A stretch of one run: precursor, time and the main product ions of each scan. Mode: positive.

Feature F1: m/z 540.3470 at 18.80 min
144.0678 ... 3
153.1930 ... 3
188.0972 ... 3
209.9258 ... 3
221.1343 ... 3
243.1503 ... 3
247.1768 ... 4
254.1535 ... 3
265.9517 ... 3
317.9255 ... 3
331.7466 ... 3
354.2705 ... 3
363.2542 ... 3
373.1227 ... 3
428.2427 ... 3
430.2675 ... 3
441.2982 ... 3
441.3051 ... 5
442.2941 ... 4
443.2856 ... 3
481.3682 ... 3
519.4611 ... 3
523.9982 ... 3
530.3688 ... 3
532.3968 ... 3
537.0546 ... 3
537.2483 ... 3
537.3148 ... 5
537.3538 ... 4
537.5737 ... 4
537.8631 ... 6
538.3783 ... 7
540.3541 ... 100

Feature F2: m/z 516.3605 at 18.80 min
138.0706 ... 8
147.0695 ... 8
152.0744 ... 8
164.0657 ... 8
175.0434 ... 7
178.8346 ... 8
190.0870 ... 9
194.1562 ... 8
228.0810 ... 9
229.0529 ... 8
285.2691 ... 7
305.8518 ... 8
326.9821 ... 8
334.3037 ... 8
362.2913 ... 8
363.3194 ... 12
364.3117 ... 13
365.3360 ... 9
374.3040 ... 16
388.3187 ... 8
402.2988 ... 9
442.3667 ... 14
444.3647 ... 7
455.3411 ... 9
467.4137 ... 8
469.3823 ... 8
470.3700 ... 12
471.0569 ... 8
471.3639 ... 9
473.3449 ... 12
477.2894 ... 8
480.3413 ... 11
498.3611 ... 11
513.3504 ... 11
514.3385 ... 9
516.3663 ... 100

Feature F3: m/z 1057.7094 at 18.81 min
142.9709 ... 8
252.1268 ... 10
255.9367 ... 8
289.1448 ... 11
289.1753 ... 7
309.9800 ... 11
427.1478 ... 9
491.2086 ... 8
521.2681 ... 8
551.2805 ... 10
576.5374 ... 8
598.4924 ... 9
602.4492 ... 6
635.5391 ... 8
694.5161 ... 7
704.4969 ... 7
803.5031 ... 8
929.4509 ... 8
988.9299 ... 8
1053.7526 ... 13
1055.7076 ... 5
1055.8219 ... 5
1057.7197 ... 100

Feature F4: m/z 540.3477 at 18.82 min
147.0647 ... 28
166.0883 ... 29
170.1458 ... 27
188.1044 ... 32
210.1132 ... 23
265.9873 ... 27
275.1938 ... 28
298.1695 ... 24
344.2461 ... 28
381.2869 ... 23
387.1154 ... 28
388.2794 ... 22
417.7295 ... 29
418.7320 ... 26
432.4543 ... 27
441.2938 ... 25
481.8093 ... 29
486.8598 ... 25
504.4065 ... 24
515.7026 ... 30
522.4639 ... 24
529.3640 ... 23
529.4295 ... 26
529.8469 ... 43
537.3175 ... 24
537.5826 ... 23
537.8822 ... 28
538.2822 ... 23
538.3647 ... 100

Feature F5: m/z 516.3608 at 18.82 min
153.0748 ... 9
177.0901 ... 6
221.1309 ... 6
225.0879 ... 5
226.1163 ... 6
231.1253 ... 10
232.0964 ... 8
243.1534 ... 7
347.3180 ... 7
363.3017 ... 8
364.3207 ... 10
374.3087 ... 11
402.3033 ... 8
414.3302 ... 12
415.3356 ... 6
427.3329 ... 6
428.3441 ... 6
438.3437 ... 7
441.3113 ... 6
442.3690 ... 9
453.3487 ... 9
454.1563 ... 6
454.3305 ... 10
456.3444 ... 20
457.3547 ... 14
464.1061 ... 6
470.3524 ... 27
471.3692 ... 12
474.3371 ... 6
480.3450 ... 17
488.3595 ... 6
498.3520 ... 13
513.4016 ... 9
514.3430 ... 7
514.4183 ... 7
516.3660 ... 100

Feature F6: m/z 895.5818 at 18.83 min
109.0325 ... 12
129.9835 ... 10
136.8222 ... 9
153.1043 ... 9
169.0390 ... 10
205.1231 ... 10
302.6958 ... 11
371.1683 ... 7
377.3291 ... 7
385.2341 ... 8
408.9014 ... 6
421.2359 ... 8
441.3004 ... 11
441.3741 ... 8
455.3002 ... 7
455.3298 ... 8
459.2308 ... 7
461.3440 ... 7
463.3346 ... 7
465.1272 ... 8
479.4198 ... 8
481.3720 ... 16
486.3373 ... 8
504.3439 ... 8
584.4980 ... 8
620.4460 ... 9
657.5280 ... 9
659.5363 ... 8
705.1468 ... 7
730.6049 ... 7
791.6209 ... 7
835.4784 ... 7
880.7131 ... 10
893.1195 ... 7
893.2444 ... 8
895.5892 ... 100

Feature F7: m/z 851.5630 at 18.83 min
150.1291 ... 20
183.0595 ... 15
207.1378 ... 15
265.9717 ... 14
299.0225 ... 14
299.0604 ... 16
327.1405 ... 17
327.2377 ... 19
337.1410 ... 16
342.0192 ... 18
356.0559 ... 32
368.1872 ... 15
401.9322 ... 17
413.0453 ... 17
417.2915 ... 19
428.3045 ... 17
443.3206 ... 14
455.2768 ... 15
456.2797 ... 15
475.3563 ... 17
489.2519 ... 17
500.3513 ... 16
580.3862 ... 17
590.1900 ... 16
593.1336 ... 14
604.0122 ... 17
611.9185 ... 21
623.5088 ... 19
674.5456 ... 15
675.3885 ... 23
788.4991 ... 27
802.4152 ... 15
808.9462 ... 15
848.5911 ... 21
850.0232 ... 17
851.5723 ... 100

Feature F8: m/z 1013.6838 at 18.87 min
179.0979 ... 6
239.0918 ... 5
263.1766 ... 6
290.1571 ... 4
300.9731 ... 5
309.1214 ... 5
314.1036 ... 5
323.9079 ... 4
431.3820 ... 5
451.2757 ... 5
484.3018 ... 5
577.4829 ... 4
656.5472 ... 4
696.3727 ... 5
783.6984 ... 4
787.5027 ... 4
809.8619 ... 6
823.7816 ... 4
877.4841 ... 4
941.6147 ... 3
943.6161 ... 8
943.9532 ... 4
944.6295 ... 3
968.4114 ... 4
1009.1656 ... 4
1009.7138 ... 6
1009.8644 ... 3
1010.7260 ... 4
1011.7962 ... 9
1013.6899 ... 100

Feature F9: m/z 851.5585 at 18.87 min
157.1198 ... 77
189.0480 ... 92
198.1364 ... 77
217.1131 ... 74
265.9608 ... 75
335.2499 ... 81
353.2739 ... 79
355.0719 ... 77
391.9347 ... 75
396.2336 ... 70
403.2533 ... 100
404.9738 ... 66
415.2926 ... 77
416.0717 ... 83
417.0548 ... 81
420.3538 ... 83
435.3183 ... 79
437.1890 ... 85
441.3063 ... 68
505.0941 ... 70
514.2697 ... 83
541.4026 ... 75
607.2880 ... 83
645.3297 ... 68
678.3699 ... 81
699.3856 ... 74
733.8835 ... 68
750.5739 ... 79
775.6127 ... 72
784.6180 ... 74
809.9865 ... 72
834.7002 ... 66
846.7793 ... 79
847.7294 ... 72
848.2916 ... 77
849.5894 ... 98

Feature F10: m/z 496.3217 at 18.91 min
125.0966 ... 6
154.8922 ... 7
171.0084 ... 7
171.9989 ... 7
177.1029 ... 6
199.0760 ... 8
199.1294 ... 7
241.0778 ... 6
263.2895 ... 6
265.1605 ... 6
281.2820 ... 5
285.1508 ... 8
313.1869 ... 6
329.1739 ... 6
342.2024 ... 7
354.0598 ... 6
359.4055 ... 6
361.2871 ... 6
374.2414 ... 6
393.2047 ... 7
429.8701 ... 9
435.3305 ... 6
441.2790 ... 8
453.1166 ... 6
455.3108 ... 31
455.6920 ... 7
456.3221 ... 12
460.0361 ... 9
470.3346 ... 5
479.4343 ... 6
480.3439 ... 5
488.9513 ... 7
493.3447 ... 7
494.3553 ... 6
494.5642 ... 17
496.3272 ... 100

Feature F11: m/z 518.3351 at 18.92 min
164.1599 ... 3
169.0979 ... 3
177.1027 ... 4
200.0796 ... 3
201.0520 ... 3
201.0803 ... 3
214.0836 ... 5
219.0925 ... 3
232.0936 ... 3
246.1068 ... 3
281.0480 ... 5
287.1132 ... 3
323.2664 ... 3
332.2495 ... 3
364.3137 ... 3
374.2958 ... 5
402.2996 ... 8
403.2976 ... 4
415.3446 ... 3
438.3375 ... 4
456.3289 ... 3
457.3406 ... 3
459.3399 ... 3
466.3167 ... 3
468.2987 ... 3
469.3474 ... 3
470.3681 ... 5
476.2966 ... 3
480.3395 ... 4
498.3554 ... 4
499.3549 ... 4
507.3322 ... 3
507.3629 ... 3
515.3517 ... 4
516.3642 ... 38
518.3417 ... 100

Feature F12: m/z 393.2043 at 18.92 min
100.0811 ... 4
147.1366 ... 4
149.0258 ... 6
200.1471 ... 6
250.1575 ... 6
251.1691 ... 5
280.9812 ... 7
310.8941 ... 5
317.2716 ... 5
333.2406 ... 5
347.2314 ... 6
347.3056 ... 5
370.3276 ... 5
372.8903 ... 6
391.2132 ... 5
391.2484 ... 8
391.3032 ... 5
393.2098 ... 100

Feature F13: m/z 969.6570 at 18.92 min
81.0538 ... 8
158.9636 ... 5
218.9187 ... 5
239.0944 ... 6
293.1307 ... 4
298.1856 ... 5
346.0270 ... 6
392.3241 ... 6
417.9081 ... 5
440.8874 ... 6
447.0776 ... 5
469.2942 ... 5
477.4136 ... 5
478.2664 ... 5
479.3814 ... 4
481.2833 ... 5
518.3436 ... 4
527.3118 ... 5
536.3286 ... 6
537.3443 ... 5
620.4139 ... 5
651.4152 ... 5
724.6962 ... 5
804.8327 ... 5
817.6503 ... 6
921.5816 ... 5
923.8549 ... 5
951.4451 ... 4
958.8049 ... 4
965.7350 ... 4
966.5956 ... 4
967.8081 ... 6
967.9288 ... 4
969.6693 ... 100

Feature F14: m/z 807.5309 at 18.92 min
113.0378 ... 12
146.1143 ... 7
146.9845 ... 7
173.0770 ... 11
217.1025 ... 9
291.1134 ... 8
306.1779 ... 9
307.1364 ... 8
331.1837 ... 9
337.1068 ... 8
345.1501 ... 7
352.2079 ... 8
371.1746 ... 10
373.2404 ... 8
388.7212 ... 7
391.2486 ... 9
437.2756 ... 8
451.9347 ... 9
477.3615 ... 9
486.1336 ... 8
498.9123 ... 7
532.3442 ... 9
537.2001 ... 7
597.0204 ... 9
626.5125 ... 5
634.3630 ... 7
749.5095 ... 8
773.5887 ... 8
796.4581 ... 8
803.5627 ... 11
805.5824 ... 8
805.6342 ... 8
805.6856 ... 7
807.5342 ... 100

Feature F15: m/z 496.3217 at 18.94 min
171.0024 ... 3
181.9517 ... 3
189.0094 ... 3
193.1086 ... 3
205.1823 ... 3
233.1247 ... 4
241.0992 ... 3
313.3134 ... 3
340.1506 ... 3
345.6533 ... 3
349.2186 ... 3
357.1409 ... 3
373.2000 ... 3
375.2390 ... 4
381.0407 ... 3
409.3186 ... 3
410.3744 ... 3
419.2154 ... 3
423.3660 ... 3
427.3684 ... 3
440.2567 ... 3
442.3348 ... 3
455.3070 ... 10
456.3168 ... 4
464.2974 ... 3
475.4078 ... 3
485.8320 ... 3
493.2602 ... 3
493.3324 ... 5
493.4299 ... 4
494.3659 ... 3
494.4146 ... 4
494.5665 ... 6
496.3274 ... 100

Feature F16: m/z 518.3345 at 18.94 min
127.8654 ... 8
164.0732 ... 9
166.0807 ... 10
192.0011 ... 9
192.0680 ... 9
193.0644 ... 8
204.0633 ... 9
221.0591 ... 8
226.9513 ... 9
248.2096 ... 10
251.9394 ... 8
253.2395 ... 8
281.0470 ... 11
290.1939 ... 9
294.9397 ... 10
300.0652 ... 13
365.3347 ... 14
374.3019 ... 21
396.2250 ... 11
402.2950 ... 25
403.2885 ... 23
405.2176 ... 8
419.2887 ... 10
452.3199 ... 9
456.3400 ... 9
457.3523 ... 8
467.3905 ... 7
468.3506 ... 9
470.3581 ... 21
471.3644 ... 12
480.3457 ... 9
498.3464 ... 9
503.4307 ... 9
515.3536 ... 29
515.4010 ... 8
516.3671 ... 100

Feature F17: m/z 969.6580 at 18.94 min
113.1056 ... 3
161.0281 ... 4
238.9807 ... 5
428.2453 ... 4
441.2847 ... 3
442.2989 ... 4
455.3559 ... 3
456.1420 ... 3
481.4057 ... 3
493.2708 ... 3
520.9346 ... 4
530.3760 ... 3
535.4164 ... 4
537.3371 ... 7
549.2476 ... 3
607.5225 ... 3
620.2753 ... 3
637.4098 ... 3
676.4107 ... 3
679.6499 ... 3
693.5592 ... 3
708.8012 ... 3
750.8400 ... 3
756.3640 ... 4
775.5056 ... 3
840.7997 ... 3
890.2456 ... 3
893.8422 ... 3
903.5980 ... 3
931.7609 ... 3
955.0219 ... 3
965.7462 ... 2
966.2990 ... 4
967.5687 ... 3
967.7535 ... 3
969.6675 ... 100

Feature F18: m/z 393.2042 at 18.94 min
133.1013 ... 6
136.1218 ... 7
168.1391 ... 7
235.8739 ... 8
236.1491 ... 5
255.9485 ... 8
282.2272 ... 6
294.6971 ... 6
301.8365 ... 7
310.9925 ... 6
329.8232 ... 8
335.1328 ... 6
359.3712 ... 5
370.3354 ... 5
391.2305 ... 5
391.2881 ... 7
393.2074 ... 100

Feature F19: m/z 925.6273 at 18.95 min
135.0071 ... 10
217.0967 ... 10
270.9827 ... 11
272.9127 ... 13
300.0652 ... 11
372.2683 ... 10
395.3024 ... 11
405.1294 ... 11
422.2242 ... 12
431.2822 ... 10
442.2958 ... 10
463.3116 ... 9
471.2626 ... 10
492.3102 ... 10
497.3843 ... 11
498.3480 ... 10
499.1614 ... 10
516.3971 ... 10
538.3357 ... 9
569.3272 ... 11
672.4461 ... 11
709.6812 ... 9
743.5060 ... 10
765.5331 ... 9
781.6202 ... 9
788.5746 ... 10
789.9893 ... 9
790.9799 ... 14
792.8002 ... 12
812.7633 ... 9
859.5914 ... 9
908.6907 ... 11
921.7813 ... 9
922.0114 ... 100
923.0172 ... 21
923.9641 ... 9

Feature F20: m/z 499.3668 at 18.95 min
172.0510 ... 4
179.9163 ... 3
201.0832 ... 4
202.0835 ... 4
204.0974 ... 4
213.0947 ... 5
217.0938 ... 4
226.0796 ... 4
226.9495 ... 5
232.1229 ... 4
245.1804 ... 4
355.2664 ... 4
373.2290 ... 5
391.2802 ... 4
397.2003 ... 4
399.7152 ... 4
413.6792 ... 3
425.3300 ... 4
426.9489 ... 4
436.3232 ... 4
443.3159 ... 3
447.7640 ... 5
456.3074 ... 12
458.3424 ... 4
481.3184 ... 4
482.4063 ... 4
495.3179 ... 4
496.2574 ... 4
496.3280 ... 70
496.3949 ... 7
496.8301 ... 100
497.1712 ... 4
497.3324 ... 32
497.5876 ... 6
497.8331 ... 20
499.3686 ... 7

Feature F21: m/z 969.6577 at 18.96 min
117.0924 ... 3
146.1223 ... 8
217.1015 ... 8
218.1072 ... 4
261.1208 ... 5
283.2720 ... 3
315.1559 ... 5
333.2742 ... 4
391.9468 ... 5
455.3187 ... 3
472.2796 ... 3
489.3877 ... 4
504.4103 ... 3
513.3703 ... 4
522.3040 ... 3
527.4020 ... 4
532.3455 ... 4
533.4299 ... 3
534.3957 ... 5
535.3879 ... 4
540.3801 ... 5
660.5367 ... 5
768.8757 ... 4
771.0242 ... 3
814.9513 ... 5
822.6914 ... 4
900.7782 ... 4
948.8524 ... 3
951.7054 ... 4
962.8641 ... 4
964.6931 ... 3
965.8438 ... 4
966.8561 ... 4
967.7751 ... 4
967.8232 ... 7
969.6664 ... 100

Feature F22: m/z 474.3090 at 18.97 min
161.9871 ... 6
165.1691 ... 6
173.0737 ... 7
177.0873 ... 6
177.1164 ... 9
205.1599 ... 7
219.9896 ... 6
229.8878 ... 10
238.0498 ... 8
248.1945 ... 7
252.8855 ... 6
268.7599 ... 8
291.2806 ... 6
302.2108 ... 6
333.2233 ... 9
343.1682 ... 7
343.2603 ... 6
364.1647 ... 6
378.8069 ... 9
386.4026 ... 8
416.2588 ... 7
453.4350 ... 8
459.2942 ... 6
459.4264 ... 6
468.2569 ... 9
470.3395 ... 6
471.3280 ... 18
471.3700 ... 14
472.2493 ... 7
472.2839 ... 6
472.3339 ... 20
472.3748 ... 12
472.7642 ... 6
474.3132 ... 100

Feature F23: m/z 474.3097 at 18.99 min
100.0217 ... 3
132.9892 ... 3
166.0863 ... 3
168.0208 ... 4
171.1285 ... 3
217.1019 ... 2
233.1648 ... 2
240.9917 ... 3
255.1252 ... 3
269.0734 ... 3
300.2316 ... 3
305.3157 ... 4
312.0895 ... 3
333.1908 ... 2
344.1978 ... 2
350.8133 ... 3
351.2049 ... 4
414.2554 ... 3
420.1707 ... 4
471.3335 ... 4
471.6918 ... 2
471.8261 ... 2
472.3228 ... 4
472.3622 ... 5
474.3147 ... 100

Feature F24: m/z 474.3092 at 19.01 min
113.0571 ... 3
136.0454 ... 4
158.9664 ... 4
162.9028 ... 3
210.1157 ... 4
235.0649 ... 3
255.2362 ... 4
267.9609 ... 4
303.1699 ... 3
314.3259 ... 3
332.9725 ... 3
351.1991 ... 4
351.7051 ... 3
457.4062 ... 3
463.8309 ... 5
466.8019 ... 4
470.7494 ... 3
471.2549 ... 2
471.3260 ... 8
471.7042 ... 4
472.2681 ... 4
472.3361 ... 9
474.3149 ... 100

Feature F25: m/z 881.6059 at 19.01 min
193.0121 ... 5
200.9706 ... 4
215.1425 ... 5
217.1038 ... 24
218.1071 ... 5
243.9419 ... 6
321.2340 ... 6
372.2498 ... 5
373.1682 ... 6
379.9892 ... 5
421.2970 ... 5
427.2418 ... 6
431.2664 ... 4
441.3045 ... 10
445.3589 ... 4
447.2894 ... 5
451.0179 ... 5
455.3006 ... 11
457.3168 ... 7
463.3337 ... 5
480.9961 ... 5
481.3367 ... 5
501.8831 ... 5
508.9709 ... 6
608.9127 ... 7
657.4391 ... 5
803.4797 ... 4
841.3149 ... 6
870.9746 ... 6
877.7960 ... 5
878.5814 ... 5
878.7574 ... 5
879.5778 ... 6
879.7947 ... 4
881.6169 ... 100

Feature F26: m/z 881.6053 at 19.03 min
115.0743 ... 56
157.0025 ... 47
217.1033 ... 95
222.0607 ... 58
264.2335 ... 52
270.0140 ... 45
287.1575 ... 41
318.2478 ... 42
333.8664 ... 44
429.2225 ... 48
437.1764 ... 54
441.3032 ... 47
453.3455 ... 40
454.9828 ... 43
455.3116 ... 100
456.3168 ... 40
469.3035 ... 59
473.1619 ... 41
481.3801 ... 44
499.9895 ... 40
500.1453 ... 51
529.4832 ... 55
681.6758 ... 41
696.7192 ... 45
703.8085 ... 40
768.6652 ... 47
781.7157 ... 40
796.5547 ... 42
811.7545 ... 55
813.6895 ... 42
848.8653 ... 49
850.6523 ... 43
868.1569 ... 41
877.7070 ... 49
879.6776 ... 41

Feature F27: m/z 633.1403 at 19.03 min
128.1268 ... 6
133.0280 ... 7
146.1150 ... 8
150.1190 ... 6
223.0584 ... 7
232.9244 ... 8
263.2444 ... 9
283.0339 ... 6
284.2507 ... 6
349.7846 ... 7
355.0830 ... 6
362.0631 ... 7
375.1045 ... 5
387.4122 ... 5
430.8818 ... 6
435.7293 ... 5
455.2375 ... 6
455.3211 ... 7
481.3626 ... 5
491.4147 ... 9
500.4792 ... 5
507.9608 ... 5
547.3513 ... 7
558.8006 ... 7
566.8752 ... 5
573.4385 ... 6
585.4305 ... 6
592.4053 ... 6
614.4553 ... 7
618.4779 ... 7
619.8102 ... 6
629.4856 ... 7
629.5705 ... 5
631.1146 ... 10
631.4388 ... 35
633.1491 ... 100

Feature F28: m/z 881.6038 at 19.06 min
78.0854 ... 3
173.0838 ... 2
217.1036 ... 6
219.1104 ... 2
233.1734 ... 2
243.9364 ... 2
265.9594 ... 2
283.2648 ... 2
315.1589 ... 2
325.9598 ... 2
351.2227 ... 2
387.2631 ... 2
406.2802 ... 2
414.3476 ... 2
421.2311 ... 2
422.2530 ... 2
447.3337 ... 2
449.2690 ... 2
450.4933 ... 2
455.2614 ... 3
455.3041 ... 3
455.9637 ... 2
456.3056 ... 2
497.2159 ... 2
620.4392 ... 3
721.6191 ... 2
731.5444 ... 2
764.8012 ... 2
786.8303 ... 2
790.2918 ... 2
841.9548 ... 2
878.8921 ... 2
879.1104 ... 2
879.6689 ... 2
879.8232 ... 2
881.6107 ... 100

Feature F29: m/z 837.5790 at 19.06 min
109.9715 ... 6
135.9802 ... 8
186.1173 ... 8
203.1858 ... 6
243.9385 ... 5
244.1717 ... 8
247.2542 ... 5
291.1510 ... 6
300.9763 ... 5
305.1655 ... 7
338.1311 ... 7
345.2798 ... 5
365.2930 ... 7
404.3477 ... 6
424.4194 ... 5
462.2927 ... 8
530.5505 ... 6
563.0711 ... 6
570.4678 ... 6
585.2520 ... 5
623.4821 ... 7
635.1207 ... 6
667.3515 ... 6
721.4694 ... 6
734.6432 ... 6
770.8569 ... 7
777.7246 ... 6
784.7008 ... 7
802.1534 ... 6
828.7697 ... 6
833.6218 ... 5
833.7709 ... 10
834.6569 ... 9
835.2629 ... 5
835.7768 ... 6
837.5887 ... 100

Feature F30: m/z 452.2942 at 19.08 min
137.1247 ... 12
158.0467 ... 13
173.0775 ... 21
188.9659 ... 10
329.1686 ... 9
330.1816 ... 15
346.2757 ... 10
352.7281 ... 19
381.2855 ... 14
393.3307 ... 14
397.7206 ... 11
402.7258 ... 13
405.2982 ... 12
408.1683 ... 10
434.4341 ... 12
441.3229 ... 12
449.2453 ... 11
449.2905 ... 12
450.1516 ... 10
450.2191 ... 11
450.2641 ... 13
450.3578 ... 9
452.3008 ... 100

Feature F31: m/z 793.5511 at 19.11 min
132.9890 ... 45
137.0712 ... 43
193.0868 ... 53
232.9792 ... 46
259.8454 ... 67
283.2552 ... 44
304.9712 ... 42
307.1580 ... 49
325.2814 ... 42
337.2574 ... 42
345.2766 ... 39
352.1900 ... 41
363.2459 ... 47
381.2986 ... 41
402.4744 ... 52
455.4545 ... 38
466.3850 ... 40
620.4200 ... 36
659.0130 ... 38
685.4335 ... 46
686.4761 ... 39
716.4750 ... 45
734.1372 ... 39
748.9446 ... 58
755.3914 ... 44
772.7104 ... 39
773.7897 ... 55
789.4685 ... 34
790.6343 ... 76
791.6196 ... 38
791.7246 ... 100

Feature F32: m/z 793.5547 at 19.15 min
222.0547 ... 2
255.1501 ... 2
324.2660 ... 2
359.2432 ... 2
363.2532 ... 2
401.2331 ... 2
415.0936 ... 2
438.2798 ... 2
450.9372 ... 2
455.3047 ... 4
499.3842 ... 2
506.7592 ... 2
514.3055 ... 2
538.3547 ... 2
547.2673 ... 2
565.3076 ... 2
600.5035 ... 2
604.5537 ... 2
618.8639 ... 2
646.0069 ... 2
652.5290 ... 2
678.9657 ... 2
694.4302 ... 2
706.4880 ... 2
710.9283 ... 2
715.9470 ... 2
744.5762 ... 2
744.7066 ... 2
761.5299 ... 2
767.2971 ... 2
777.4308 ... 2
789.6573 ... 2
791.2493 ... 2
791.5266 ... 2
791.7122 ... 2
793.5638 ... 100

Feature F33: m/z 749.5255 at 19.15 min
55.0420 ... 10
59.0860 ... 9
196.0044 ... 11
217.0441 ... 8
257.1251 ... 8
305.1725 ... 8
319.2280 ... 9
329.1299 ... 7
452.2907 ... 7
469.2914 ... 6
471.3494 ... 7
549.4852 ... 6
562.2593 ... 7
577.4969 ... 7
603.9617 ... 8
657.4600 ... 7
708.3939 ... 7
731.7062 ... 7
733.5595 ... 8
742.8502 ... 7
745.5665 ... 8
746.6985 ... 8
747.6028 ... 13
747.6534 ... 7
747.7333 ... 6
749.5360 ... 100

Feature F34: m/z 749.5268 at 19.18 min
107.9645 ... 3
108.0906 ... 3
179.0924 ... 3
187.1588 ... 4
261.1301 ... 3
278.2258 ... 3
282.9497 ... 3
290.9406 ... 3
299.1766 ... 3
319.2107 ... 3
339.9784 ... 4
389.2359 ... 3
395.2553 ... 3
404.3289 ... 3
427.2783 ... 3
449.3325 ... 3
455.2910 ... 3
467.3228 ... 3
474.4051 ... 3
487.1440 ... 3
538.3408 ... 3
556.9341 ... 3
566.4865 ... 4
584.7515 ... 3
619.7753 ... 3
624.3423 ... 3
650.5527 ... 3
665.4439 ... 3
691.9724 ... 3
712.7604 ... 3
733.6055 ... 4
746.6306 ... 3
746.9297 ... 4
747.5389 ... 3
747.6523 ... 3
749.5356 ... 100

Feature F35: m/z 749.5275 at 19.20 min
109.1008 ... 2
159.1194 ... 3
210.2224 ... 2
217.1022 ... 3
226.9449 ... 3
233.1766 ... 3
261.1317 ... 2
282.9569 ... 3
284.7845 ... 2
317.1764 ... 2
323.1416 ... 2
348.1932 ... 2
361.7072 ... 3
392.9124 ... 2
395.2752 ... 2
409.2326 ... 2
423.2641 ... 2
435.9537 ... 2
446.0057 ... 2
446.1276 ... 2
470.2958 ... 2
477.4274 ... 2
488.8237 ... 2
535.4853 ... 2
584.9587 ... 2
603.2088 ... 2
606.4787 ... 2
690.3139 ... 3
704.5533 ... 2
715.5265 ... 2
730.7323 ... 3
745.4946 ... 2
746.1578 ... 2
747.5153 ... 3
747.8441 ... 2
749.5369 ... 100

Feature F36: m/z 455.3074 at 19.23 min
75.0655 ... 68
129.9811 ... 78
173.0789 ... 57
175.0115 ... 53
219.1815 ... 63
239.1443 ... 61
291.2297 ... 57
295.2960 ... 58
305.1452 ... 49
309.1287 ... 63
315.1453 ... 54
327.0070 ... 67
329.1684 ... 100
330.1241 ... 61
333.2815 ... 65
348.0636 ... 58
351.6935 ... 68
351.9437 ... 58
355.3798 ... 71
371.3366 ... 74
403.7454 ... 88
412.1352 ... 58
414.2309 ... 57
438.4138 ... 56
452.4650 ... 51
453.2213 ... 63
453.2824 ... 64
453.3613 ... 90

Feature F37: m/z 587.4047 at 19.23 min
129.9947 ... 37
173.0761 ... 67
181.9480 ... 47
195.0806 ... 29
200.9397 ... 30
217.1155 ... 29
233.1191 ... 42
253.1546 ... 39
275.8675 ... 30
277.1765 ... 31
278.9139 ... 30
322.1696 ... 30
336.2239 ... 30
343.9909 ... 29
387.9378 ... 36
446.7968 ... 30
455.3102 ... 34
458.3392 ... 31
459.3326 ... 31
488.3888 ... 33
504.2912 ... 32
519.2790 ... 32
521.1857 ... 30
529.4060 ... 29
557.9594 ... 30
563.9274 ... 36
569.5016 ... 32
581.9018 ... 32
584.3467 ... 36
584.3853 ... 100
584.4991 ... 30
585.3437 ... 33
585.4363 ... 33
585.4777 ... 36
585.5560 ... 66
585.8852 ... 30

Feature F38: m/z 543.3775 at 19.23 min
152.0764 ... 62
173.0768 ... 60
266.2663 ... 76
282.2847 ... 72
283.1649 ... 59
295.1421 ... 51
333.1797 ... 63
365.1948 ... 63
371.2101 ... 56
375.2938 ... 53
401.2696 ... 60
455.3144 ... 54
456.3131 ... 78
469.0885 ... 59
475.3991 ... 74
477.2845 ... 72
481.2715 ... 59
486.3807 ... 57
488.6923 ... 51
499.3717 ... 62
499.4206 ... 53
526.4745 ... 72
534.5891 ... 62
540.3460 ... 100
540.8429 ... 51
541.1181 ... 50
541.3239 ... 62
541.4091 ... 56

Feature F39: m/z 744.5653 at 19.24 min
123.0814 ... 56
134.0885 ... 61
135.1161 ... 71
171.1492 ... 65
187.1564 ... 46
202.7608 ... 51
217.1053 ... 65
241.0009 ... 51
251.1824 ... 50
252.1454 ... 49
255.1887 ... 50
261.1400 ... 45
281.1789 ... 52
282.2312 ... 45
309.1777 ... 57
311.1653 ... 50
323.2207 ... 55
325.2703 ... 62
340.9007 ... 62
342.8622 ... 46
349.1822 ... 77
455.3140 ... 50
461.2000 ... 100
473.1581 ... 52
503.0970 ... 45
503.3247 ... 45
537.2385 ... 48
589.5416 ... 45
608.4957 ... 50
627.4056 ... 65
679.9681 ... 57
701.5671 ... 49
731.4974 ... 49
740.6942 ... 49
741.6379 ... 95
742.6826 ... 48

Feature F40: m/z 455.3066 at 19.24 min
76.0743 ... 61
109.0990 ... 71
239.1662 ... 66
243.9548 ... 62
260.7900 ... 100
263.8137 ... 71
263.9301 ... 62
295.9158 ... 67
302.2008 ... 62
303.3715 ... 67
308.1605 ... 79
309.2866 ... 85
319.3787 ... 71
325.3717 ... 85
349.2533 ... 71
359.3133 ... 48
360.8795 ... 67
373.1458 ... 80
389.2645 ... 62
391.0769 ... 64
413.2719 ... 80
423.3512 ... 64
436.4037 ... 59
437.4163 ... 61
446.7638 ... 72
452.3174 ... 71
453.3169 ... 74
453.4210 ... 64

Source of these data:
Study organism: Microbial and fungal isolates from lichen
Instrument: maXis
Study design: Microbial isolates (bacteria, fungi, cyanobacteria) were cultured from a Peltigera hymenina lichen on different agar media and extracted for LC-MS/MS. The data were co-networked with lichen scrape spectra to assign molecules to producer microbes.
Sample: material: agar culture extract
Data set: Lichen isolates
MassIVE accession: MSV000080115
